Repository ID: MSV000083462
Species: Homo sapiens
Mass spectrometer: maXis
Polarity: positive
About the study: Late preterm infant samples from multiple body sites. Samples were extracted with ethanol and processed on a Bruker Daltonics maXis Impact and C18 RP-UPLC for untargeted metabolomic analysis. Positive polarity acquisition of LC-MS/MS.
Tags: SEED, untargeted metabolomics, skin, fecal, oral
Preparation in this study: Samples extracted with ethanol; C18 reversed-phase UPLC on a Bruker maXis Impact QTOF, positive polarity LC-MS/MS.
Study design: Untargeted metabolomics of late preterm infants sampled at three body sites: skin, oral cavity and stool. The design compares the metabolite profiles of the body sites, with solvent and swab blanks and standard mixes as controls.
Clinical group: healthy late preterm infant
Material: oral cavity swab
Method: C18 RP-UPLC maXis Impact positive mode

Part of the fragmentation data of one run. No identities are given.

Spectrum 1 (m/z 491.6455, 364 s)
m/z (Th)|RelativeIntensity
105.032|0.445
149.057|0.698
150.060|0.065
184.070|0.127
197.008|0.077
215.019|0.123
267.049|0.067
285.058|0.104
334.090|1.000
335.093|0.125
345.059|0.042
371.073|0.130
389.083|0.107
475.097|0.314
476.101|0.091

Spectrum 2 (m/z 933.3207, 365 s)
m/z (Th)|RelativeIntensity
469.037|0.094
619.212|1.000
620.215|0.339
621.215|0.105
637.222|0.104
638.227|0.041
669.317|0.041

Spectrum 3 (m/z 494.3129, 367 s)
m/z (Th)|RelativeIntensity
86.095|0.066
104.105|0.204
105.032|0.066
124.997|0.076
149.057|0.081
184.070|1.000
185.073|0.060
334.090|0.100
476.303|0.043
494.313|0.143

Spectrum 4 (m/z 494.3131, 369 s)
m/z (Th)|RelativeIntensity
86.095|0.049
104.104|0.189
124.997|0.068
149.057|0.062
184.070|1.000
185.072|0.073
311.252|0.046
334.091|0.053
476.302|0.048
494.312|0.154

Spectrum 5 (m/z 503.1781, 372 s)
m/z (Th)|RelativeIntensity
105.031|0.123
129.052|0.046
133.098|0.047
149.056|1.000
150.060|0.116
193.081|0.051
203.176|0.052
361.265|0.307
362.267|0.078

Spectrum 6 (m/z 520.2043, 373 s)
m/z (Th)|RelativeIntensity
149.056|0.206
184.069|1.000
185.072|0.061

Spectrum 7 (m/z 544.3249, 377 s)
m/z (Th)|RelativeIntensity
124.996|0.047
184.069|1.000
185.072|0.062
233.072|0.046
337.097|0.159

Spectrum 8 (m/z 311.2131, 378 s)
m/z (Th)|RelativeIntensity
95.084|0.044
105.031|0.485
149.056|1.000
215.019|0.075
247.081|0.040
293.204|0.208

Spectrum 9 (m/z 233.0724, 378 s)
m/z (Th)|RelativeIntensity
73.027|0.135
101.021|1.000
102.027|0.053
105.028|0.060
110.972|0.050
128.983|0.063
146.995|0.067
149.008|0.070
167.018|0.065
192.996|0.067
197.007|0.049
215.016|0.102

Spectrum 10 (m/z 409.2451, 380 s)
m/z (Th)|RelativeIntensity
96.015|0.131
97.024|0.064
126.123|0.063
133.097|0.085
137.092|0.064
149.059|0.071
156.037|0.215
169.043|0.493
197.010|0.076
215.016|0.094
245.040|0.075
259.197|0.082
269.130|0.108
276.225|0.131
321.157|1.000
322.163|0.147
368.269|0.196
391.232|0.085
407.136|0.118
407.229|0.095
407.265|0.068
409.244|0.233

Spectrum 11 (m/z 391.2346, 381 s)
m/z (Th)|RelativeIntensity
81.070|0.059
95.083|0.081
105.030|0.148
109.100|0.080
119.043|0.057
149.056|0.112
163.068|0.084
184.068|0.056
197.001|0.063
200.117|0.061
201.125|0.058
215.016|0.055
257.135|0.059
275.149|0.056
389.228|0.137
391.238|1.000

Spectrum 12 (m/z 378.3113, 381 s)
m/z (Th)|RelativeIntensity
73.064|0.360
149.057|0.059
175.011|1.000
176.016|0.053
193.020|0.120
249.083|0.099

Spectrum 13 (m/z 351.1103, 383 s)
m/z (Th)|RelativeIntensity
81.068|0.079
91.051|0.053
93.065|0.085
95.048|0.045
95.082|0.054
105.065|0.104
107.083|0.085
119.047|0.059
119.080|0.040
125.090|0.039
135.076|0.040
149.055|0.057
159.111|0.043
161.129|0.080
215.017|0.044
233.070|0.040
277.128|0.045
277.208|0.039
331.155|0.046
349.156|0.049
349.190|0.050
351.110|1.000

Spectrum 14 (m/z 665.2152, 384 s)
m/z (Th)|RelativeIntensity
104.104|0.042
184.068|0.118
337.095|0.870
338.098|0.135
351.110|1.000
352.115|0.202
515.306|0.060
663.412|0.104

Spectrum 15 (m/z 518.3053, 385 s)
m/z (Th)|RelativeIntensity
86.095|0.115
95.084|0.082
104.105|0.145
124.998|0.047
146.978|1.000
149.056|0.172
164.988|0.074
184.068|0.476
240.092|0.117
313.265|0.974
314.267|0.183
459.234|0.561
460.240|0.108
518.306|0.202

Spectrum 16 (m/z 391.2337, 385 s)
m/z (Th)|RelativeIntensity
104.104|0.048
105.030|0.038
124.992|0.047
180.952|0.035
184.068|0.184
198.964|0.068
216.971|0.074
240.093|0.056
261.163|0.027
263.072|0.028
295.189|0.032
331.206|0.118
389.171|0.033
391.234|1.000

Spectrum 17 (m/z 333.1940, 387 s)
m/z (Th)|RelativeIntensity
105.031|0.271
149.055|1.000
150.059|0.146
331.180|0.042
333.194|0.125

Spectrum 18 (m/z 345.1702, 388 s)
m/z (Th)|RelativeIntensity
95.085|0.037
105.031|0.689
106.034|0.053
109.098|0.028
163.070|0.532
164.077|0.034
215.040|0.135
233.047|0.123
289.110|0.510
290.112|0.038
345.171|1.000

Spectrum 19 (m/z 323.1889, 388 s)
m/z (Th)|RelativeIntensity
109.002|0.105
136.996|1.000
155.006|0.128

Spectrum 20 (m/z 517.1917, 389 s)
m/z (Th)|RelativeIntensity
105.031|0.134
113.057|0.044
149.056|1.000
150.058|0.116
193.081|0.059

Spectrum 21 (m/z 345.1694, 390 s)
m/z (Th)|RelativeIntensity
105.031|1.000
106.033|0.114
163.070|0.883
164.074|0.114
215.017|0.067
233.050|0.133
289.110|0.238
345.169|0.562

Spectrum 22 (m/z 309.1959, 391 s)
m/z (Th)|RelativeIntensity
86.094|0.099
104.103|0.351
105.030|0.134
112.988|0.186
124.997|0.127
130.998|0.187
139.025|0.173
143.104|0.103
149.007|0.171
149.055|0.235
158.038|0.130
165.086|0.285
167.041|0.135
172.947|0.110
184.067|1.000
190.957|0.099
193.117|0.104
198.964|0.267
216.972|0.164
228.971|0.218
240.089|0.103
247.198|0.156

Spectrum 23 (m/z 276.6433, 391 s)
m/z (Th)|RelativeIntensity
81.069|0.215
86.095|0.164
95.083|0.139
104.105|0.557
107.080|0.133
112.988|0.388
124.995|0.146
130.998|0.184
136.926|0.262
149.008|0.207
154.937|0.294
159.111|0.108
162.940|0.125
167.015|0.135
172.948|0.158
180.950|0.191
184.067|1.000
198.966|0.156
214.932|0.159
216.970|0.332
228.975|0.126
255.994|0.221

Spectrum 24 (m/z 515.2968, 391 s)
m/z (Th)|RelativeIntensity
86.094|0.101
104.104|0.697
105.107|0.050
146.977|0.171
184.067|0.091
198.962|0.043
216.970|0.046
240.091|0.046
313.264|0.262
314.267|0.059
449.184|0.041
459.233|1.000
460.237|0.155
478.244|0.041
478.312|0.193
479.318|0.051
485.763|0.091
486.264|0.046
515.292|0.117

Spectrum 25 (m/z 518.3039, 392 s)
m/z (Th)|RelativeIntensity
86.094|0.087
104.104|0.635
146.977|0.205
184.067|0.107
216.971|0.049
313.264|0.239
314.267|0.056
459.233|1.000
460.236|0.280
478.315|0.139
479.315|0.055
515.296|0.046
515.796|0.041
518.305|0.167

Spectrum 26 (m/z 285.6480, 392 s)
m/z (Th)|RelativeIntensity
86.095|0.131
95.084|0.097
104.104|0.708
112.989|0.151
124.995|0.186
130.996|0.245
136.926|0.196
149.004|0.110
150.030|0.073
154.937|0.329
162.940|0.120
172.948|0.210
180.951|0.202
184.068|1.000
190.957|0.169
198.963|0.252
210.959|0.136
211.200|0.060
216.971|0.228
228.972|0.217
258.032|0.083
283.141|0.072

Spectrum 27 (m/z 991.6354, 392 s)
m/z (Th)|RelativeIntensity
104.104|0.092
184.067|0.154
478.314|0.046
496.323|1.000
497.326|0.259
498.329|0.045
991.639|0.154

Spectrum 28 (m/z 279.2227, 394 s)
m/z (Th)|RelativeIntensity
67.053|0.341
79.053|0.222
81.068|0.810
82.072|0.062
91.051|0.078
93.067|0.164
95.083|1.000
96.086|0.089
107.083|0.172
109.097|0.265
119.081|0.087
121.097|0.128
123.114|0.134
131.081|0.147
133.097|0.082
135.112|0.151
137.128|0.091
145.098|0.085
149.128|0.153
159.113|0.117
173.128|0.105
184.069|0.115

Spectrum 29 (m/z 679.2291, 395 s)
m/z (Th)|RelativeIntensity
335.178|0.095
337.094|1.000
338.097|0.199
353.188|0.105
365.124|0.646
366.128|0.135
659.304|0.057
677.314|0.052

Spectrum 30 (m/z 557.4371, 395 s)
m/z (Th)|RelativeIntensity
95.082|0.087
105.032|0.069
105.067|0.066
109.097|0.060
119.083|0.094
147.113|0.068
149.127|0.054
161.127|0.103
163.070|0.079
175.143|0.076
189.156|0.048
201.156|0.057
231.205|0.046
279.220|0.061
303.222|0.058
317.240|0.056
362.115|0.048
415.346|0.046
521.418|0.114
539.426|0.113
540.433|0.048
557.438|1.000

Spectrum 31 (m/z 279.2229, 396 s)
m/z (Th)|RelativeIntensity
67.053|0.343
79.052|0.237
81.068|0.971
82.072|0.093
91.053|0.110
93.069|0.152
95.083|1.000
105.063|0.093
107.082|0.168
109.098|0.313
119.082|0.089
121.098|0.194
123.114|0.102
131.082|0.168
133.094|0.119
135.114|0.197
149.128|0.115
173.128|0.087
178.996|0.099
184.068|0.139
197.004|0.187
215.017|0.338

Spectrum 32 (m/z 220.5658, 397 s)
m/z (Th)|RelativeIntensity
77.036|0.122
95.047|0.126
105.031|0.976
106.038|0.063
116.998|0.056
126.979|0.044
132.970|0.057
148.983|0.064
150.979|0.616
151.982|0.055
160.985|0.135
168.989|0.334
178.995|0.435
182.970|0.048
186.999|0.042
197.006|0.761
198.007|0.067
212.977|0.052
215.015|1.000
216.016|0.066

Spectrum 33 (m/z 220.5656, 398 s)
m/z (Th)|RelativeIntensity
77.037|0.139
95.047|0.169
96.053|0.041
105.031|1.000
106.036|0.114
116.997|0.045
148.982|0.069
150.979|0.497
151.983|0.057
160.983|0.099
168.988|0.172
178.996|0.378
197.005|0.516
209.012|0.041
212.976|0.074
215.016|0.986
216.022|0.051

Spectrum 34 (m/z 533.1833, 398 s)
m/z (Th)|RelativeIntensity
105.031|1.000
106.034|0.094
163.071|0.833
164.073|0.098
197.007|0.103
213.104|0.050
215.016|0.199
227.121|0.061
319.216|0.167
359.066|0.057
362.116|0.703
363.118|0.125
377.082|0.053
399.098|0.128
400.104|0.057
503.121|0.886
504.123|0.317
505.120|0.086
521.130|0.144
529.952|0.078
531.280|0.149
531.343|0.187

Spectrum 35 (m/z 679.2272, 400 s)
m/z (Th)|RelativeIntensity
184.067|0.050
337.093|0.824
338.096|0.186
349.135|0.068
365.123|1.000
366.126|0.248
367.139|0.066
676.376|0.085
676.880|0.088
677.379|0.056

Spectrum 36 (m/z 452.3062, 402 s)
m/z (Th)|RelativeIntensity
89.058|0.180
101.093|0.128
105.030|0.072
107.067|0.108
111.041|0.176
145.118|0.327
149.055|0.117
155.066|1.000
156.068|0.095
157.080|0.234
163.128|0.386
173.075|0.196
217.100|0.158
255.150|0.138
261.125|0.109
295.064|0.094
317.187|0.260
331.141|0.042
449.239|0.068
449.269|0.052

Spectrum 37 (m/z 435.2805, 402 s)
m/z (Th)|RelativeIntensity
89.057|0.167
101.094|0.100
105.030|0.067
107.068|0.049
109.097|0.050
111.041|0.210
145.118|0.104
149.056|0.049
151.106|0.059
155.066|1.000
156.070|0.106
157.079|0.205
161.126|0.053
163.074|0.052
163.127|0.152
173.075|0.173
184.067|0.157
217.100|0.086
261.122|0.065
277.208|0.055
317.182|0.096
351.173|0.048

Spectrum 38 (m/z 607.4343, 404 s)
m/z (Th)|RelativeIntensity
93.067|0.076
97.098|0.081
109.097|0.122
119.082|0.065
125.093|0.212
135.113|0.071
149.128|0.069
155.102|0.084
161.128|0.098
171.096|0.111
173.111|0.079
184.067|1.000
189.105|0.174
277.207|0.474
278.208|0.111
293.200|0.126
295.216|0.126
317.196|0.175
365.123|0.147
366.126|0.202
425.326|0.160
426.327|0.066

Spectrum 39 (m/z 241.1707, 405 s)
m/z (Th)|RelativeIntensity
95.046|0.160
105.030|1.000
106.033|0.064
107.080|0.050
131.083|0.052
148.984|0.053
150.979|0.435
151.981|0.043
153.987|0.047
163.068|0.081
168.987|0.203
172.982|0.040
194.968|0.041
209.016|0.087
212.976|0.092
215.015|0.060
230.987|0.040
234.998|0.052

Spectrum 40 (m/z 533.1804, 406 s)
m/z (Th)|RelativeIntensity
105.030|0.959
106.033|0.081
163.069|1.000
164.073|0.116
178.995|0.053
197.005|0.086
215.015|0.147
301.098|0.272
362.114|0.708
363.118|0.085
381.087|0.141
399.096|0.519
400.100|0.109
503.119|0.778
504.122|0.256
505.123|0.058
521.128|0.298
522.131|0.093

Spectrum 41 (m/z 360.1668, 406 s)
m/z (Th)|RelativeIntensity
105.030|0.948
106.033|0.067
163.069|1.000
164.073|0.100
178.995|0.042
197.005|0.068
215.014|0.111

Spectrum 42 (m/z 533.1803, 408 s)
m/z (Th)|RelativeIntensity
105.030|0.845
106.033|0.071
149.054|0.085
163.069|1.000
164.072|0.117
178.995|0.046
197.005|0.085
209.058|0.040
215.014|0.138
301.098|0.302
319.036|0.050
362.114|0.670
363.117|0.088
381.086|0.125
399.096|0.508
400.100|0.121
503.118|0.749
504.121|0.238
505.122|0.048
521.127|0.220
522.130|0.076

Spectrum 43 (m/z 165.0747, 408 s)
m/z (Th)|RelativeIntensity
77.036|0.214
95.046|0.292
105.031|1.000
106.034|0.139

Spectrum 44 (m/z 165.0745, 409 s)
m/z (Th)|RelativeIntensity
77.036|0.251
95.046|0.336
105.031|1.000
106.035|0.140

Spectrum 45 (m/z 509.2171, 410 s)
m/z (Th)|RelativeIntensity
104.103|0.268
105.030|0.757
106.033|0.071
124.997|0.071
163.069|1.000
164.072|0.098
178.993|0.041
184.066|0.603
197.005|0.097
209.056|0.042
215.013|0.149
295.076|0.048
301.098|0.266
319.036|0.159
362.113|0.727
363.117|0.082
381.085|0.088
382.093|0.044
399.094|0.522
400.098|0.102
503.118|0.832
504.119|0.231

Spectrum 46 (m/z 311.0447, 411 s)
m/z (Th)|RelativeIntensity
83.084|0.048
95.081|0.064
105.030|0.542
111.075|0.068
149.054|1.000
150.979|0.157
168.988|0.090
178.995|0.069
197.006|0.119
209.019|0.058
212.977|0.069
215.013|0.118
253.013|0.053

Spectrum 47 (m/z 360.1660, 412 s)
m/z (Th)|RelativeIntensity
105.030|0.850
106.033|0.071
163.069|1.000
164.073|0.111

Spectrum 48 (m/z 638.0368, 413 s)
m/z (Th)|RelativeIntensity
89.056|0.594
102.065|0.206
121.061|0.404
124.077|0.172
133.081|1.000
144.072|0.405
147.076|0.169
165.085|0.164
166.084|0.278
177.105|0.629
184.066|0.794
188.097|0.226
210.110|0.155
221.131|0.183
247.197|0.537
291.219|0.312
337.193|0.427
355.202|0.209
365.122|0.265
407.188|0.373
451.212|0.343
495.238|0.285

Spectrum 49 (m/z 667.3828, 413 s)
m/z (Th)|RelativeIntensity
89.056|0.633
121.060|0.276
124.076|0.175
133.081|1.000
144.072|0.370
165.084|0.179
166.085|0.418
177.107|0.683
184.066|0.557
188.096|0.227
221.129|0.198
247.197|0.658
248.199|0.186
291.222|0.331
365.121|0.231
366.125|0.205
371.146|0.213
407.190|0.304
451.211|0.355
452.216|0.160
495.238|0.320
665.354|0.219

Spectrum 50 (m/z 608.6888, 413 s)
m/z (Th)|RelativeIntensity
89.057|0.687
102.065|0.201
121.060|0.464
124.077|0.139
133.081|1.000
144.073|0.460
147.075|0.223
165.085|0.239
166.085|0.276
177.106|0.571
184.066|0.127
188.096|0.176
221.130|0.243
247.196|0.521
291.220|0.370
317.197|0.296
363.165|0.184
407.188|0.399
451.212|0.425
495.235|0.290
605.396|0.383
606.403|0.221

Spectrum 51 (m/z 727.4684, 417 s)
m/z (Th)|RelativeIntensity
87.047|0.126
89.063|0.543
102.071|0.162
121.068|0.258
124.084|0.150
133.090|1.000
144.081|0.219
147.085|0.153
165.095|0.174
166.095|0.168
177.117|0.482
188.108|0.102
221.144|0.126
247.212|0.540
248.216|0.107
291.240|0.426
407.215|0.155
451.241|0.178
495.268|0.113
724.445|0.694
724.948|0.569
725.452|0.312

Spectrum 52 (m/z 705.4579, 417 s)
m/z (Th)|RelativeIntensity
89.063|0.531
102.070|0.180
121.068|0.312
124.084|0.195
133.090|1.000
144.081|0.170
147.085|0.171
155.104|0.141
165.096|0.179
166.096|0.149
177.117|0.485
221.145|0.131
247.212|0.556
248.216|0.118
291.240|0.458
365.145|0.142
407.215|0.152
451.242|0.155
495.267|0.124
702.432|0.823
702.934|0.603
703.436|0.303

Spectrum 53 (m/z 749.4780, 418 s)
m/z (Th)|RelativeIntensity
89.063|0.074
102.071|0.020
121.068|0.036
124.085|0.021
133.090|0.140
144.081|0.045
147.085|0.020
165.096|0.026
166.096|0.028
177.117|0.077
188.108|0.023
221.144|0.022
247.212|0.085
291.239|0.066
407.215|0.027
451.243|0.029
495.269|0.025
746.459|0.115
746.964|0.106
747.467|0.050
747.969|0.022
749.469|1.000

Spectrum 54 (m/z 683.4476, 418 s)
m/z (Th)|RelativeIntensity
89.062|0.516
102.071|0.170
121.068|0.329
124.085|0.209
133.090|1.000
144.082|0.181
146.098|0.113
147.085|0.174
155.104|0.125
165.096|0.187
166.095|0.135
177.117|0.475
221.144|0.124
247.212|0.593
291.240|0.382
407.214|0.132
451.242|0.164
495.270|0.121
680.417|0.901
680.921|0.688
681.422|0.356
681.924|0.115

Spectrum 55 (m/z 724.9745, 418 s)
m/z (Th)|RelativeIntensity
87.047|0.119
89.063|0.505
102.071|0.111
121.068|0.264
124.084|0.154
131.074|0.096
133.090|1.000
144.081|0.257
147.085|0.150
165.095|0.199
166.095|0.232
175.101|0.103
177.117|0.482
188.109|0.117
221.145|0.156
247.212|0.608
248.216|0.104
291.240|0.449
292.243|0.104
407.214|0.177
451.242|0.215
495.269|0.154

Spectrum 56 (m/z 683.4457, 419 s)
m/z (Th)|RelativeIntensity
87.048|0.103
89.063|0.537
102.072|0.144
121.069|0.351
124.085|0.166
133.091|0.804
144.083|0.184
147.086|0.146
165.097|0.161
166.097|0.177
177.119|0.390
188.111|0.104
247.215|0.560
248.218|0.115
291.242|0.350
407.218|0.183
451.246|0.167
495.273|0.127
680.424|1.000
680.927|0.795
681.430|0.395
681.932|0.119

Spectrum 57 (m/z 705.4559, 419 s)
m/z (Th)|RelativeIntensity
89.063|0.065
121.069|0.044
124.086|0.020
133.091|0.117
144.082|0.038
147.086|0.021
165.097|0.031
166.097|0.031
177.119|0.062
188.110|0.017
221.147|0.017
247.215|0.078
291.243|0.054
365.149|0.021
407.220|0.032
451.245|0.031
495.275|0.022
702.439|0.142
702.941|0.112
703.444|0.056
703.944|0.017
705.448|1.000

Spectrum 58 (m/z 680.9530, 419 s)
m/z (Th)|RelativeIntensity
85.105|0.105
89.064|0.551
102.072|0.132
121.070|0.315
124.086|0.172
133.091|1.000
144.082|0.273
147.086|0.174
149.101|0.107
165.097|0.212
166.097|0.253
177.119|0.476
188.110|0.148
221.147|0.149
247.215|0.678
248.218|0.117
291.243|0.442
337.118|0.137
365.149|0.226
407.219|0.181
451.246|0.257
495.274|0.159

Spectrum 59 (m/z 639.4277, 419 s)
m/z (Th)|RelativeIntensity
89.063|0.373
102.072|0.150
121.069|0.313
124.086|0.148
133.091|0.721
144.082|0.148
146.099|0.089
147.087|0.120
155.105|0.091
165.098|0.156
166.097|0.096
177.119|0.304
247.215|0.426
248.219|0.081
291.242|0.245
407.219|0.128
451.247|0.138
495.274|0.086
636.397|1.000
636.898|0.696
637.400|0.344
637.900|0.091

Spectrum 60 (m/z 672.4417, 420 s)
m/z (Th)|RelativeIntensity
85.105|0.140
89.063|0.671
121.069|0.350
133.091|1.000
144.082|0.278
147.085|0.249
149.102|0.132
165.097|0.214
166.097|0.176
177.119|0.536
188.110|0.115
221.147|0.148
247.214|0.721
248.218|0.130
291.242|0.502
407.218|0.325
451.246|0.376
495.273|0.283
647.390|0.258
647.888|0.153
669.407|0.190
669.909|0.132

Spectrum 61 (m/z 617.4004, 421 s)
m/z (Th)|RelativeIntensity
89.063|0.066
102.072|0.018
121.070|0.044
124.086|0.017
133.091|0.092
144.082|0.024
147.086|0.023
165.097|0.025
166.096|0.016
177.118|0.044
184.080|0.013
247.215|0.066
291.242|0.038
407.218|0.021
451.245|0.022
495.272|0.014
540.026|0.016
614.383|0.190
614.885|0.116
615.386|0.057
615.887|0.020
617.392|1.000

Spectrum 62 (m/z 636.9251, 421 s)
m/z (Th)|RelativeIntensity
87.047|0.107
89.063|0.653
102.072|0.147
121.069|0.443
124.086|0.129
133.091|1.000
135.085|0.102
144.082|0.322
147.086|0.208
149.100|0.099
165.097|0.233
166.097|0.228
177.119|0.458
188.110|0.160
221.147|0.174
247.215|0.688
248.218|0.130
291.242|0.405
363.189|0.103
407.217|0.260
451.245|0.274
495.273|0.181

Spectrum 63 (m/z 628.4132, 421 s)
m/z (Th)|RelativeIntensity
89.063|0.675
121.070|0.350
133.090|1.000
144.082|0.218
147.085|0.222
149.101|0.141
165.097|0.155
166.098|0.189
177.119|0.515
188.110|0.148
221.147|0.149
247.214|0.629
248.218|0.128
291.241|0.503
363.189|0.176
407.217|0.353
451.245|0.454
452.250|0.128
495.271|0.301
603.360|0.346
603.858|0.176
625.380|0.237
